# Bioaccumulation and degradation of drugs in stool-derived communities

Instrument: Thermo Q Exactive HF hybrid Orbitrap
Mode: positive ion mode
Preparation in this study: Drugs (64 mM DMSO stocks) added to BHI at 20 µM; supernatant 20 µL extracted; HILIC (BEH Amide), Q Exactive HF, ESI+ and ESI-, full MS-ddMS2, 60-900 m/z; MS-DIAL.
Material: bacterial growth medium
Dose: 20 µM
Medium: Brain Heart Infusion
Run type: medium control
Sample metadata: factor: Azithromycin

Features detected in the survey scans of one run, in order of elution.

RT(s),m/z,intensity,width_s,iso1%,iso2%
159,466.2068,4.7e5,2,-,-
159,320.1241,4.5e5,2,-,-
159,557.2754,4.4e5,2,-,-
159,168.5850,4.1e5,3,-,-
159,168.5892,4.0e5,3,-,-
159,107.0632,3.9e5,1,-,-
159,556.3094,3.9e5,4,-,-
159,251.2231,3.6e5,1,-,-
160,276.1555,4.5e6,5,14,-
160,239.1026,4.4e6,4,12,-
160,112.0759,2.7e6,2,-,-
160,343.1977,2.2e6,12,-,-
160,158.0812,2.1e6,2,-,-
160,133.0740,2.1e6,2,-,-
160,391.2302,1.5e6,2,-,-
160,559.3211,1.5e6,2,-,-
160,400.2188,1.4e6,6,-,-
160,350.1382,1.2e6,3,-,-
160,447.2275,1.1e6,3,-,-
160,307.1612,9.1e5,2,-,-
160,254.1864,8.5e5,2,-,-
160,342.2137,8.3e5,3,-,-
160,265.0586,7.9e5,2,-,-
160,147.0764,7.7e5,4,-,-
160,114.0664,7.7e5,3,-,-
160,852.4980,7.6e5,3,52,-
160,300.1670,7.5e5,3,-,-
160,234.1447,7.2e5,2,-,-
160,216.0979,7.1e5,2,-,-
160,227.1012,7.0e5,3,-,-
160,805.4198,6.4e5,2,-,-
160,318.1297,6.4e5,2,-,-
160,812.4513,6.3e5,2,-,-
160,315.1554,6.0e5,4,-,-
160,547.2513,5.6e5,2,-,-
160,435.2714,5.3e5,3,-,-
160,298.1378,4.7e5,6,-,-
160,543.3154,4.4e5,4,-,-
160,712.3072,3.8e5,2,-,-
160,272.1717,3.4e5,2,-,-
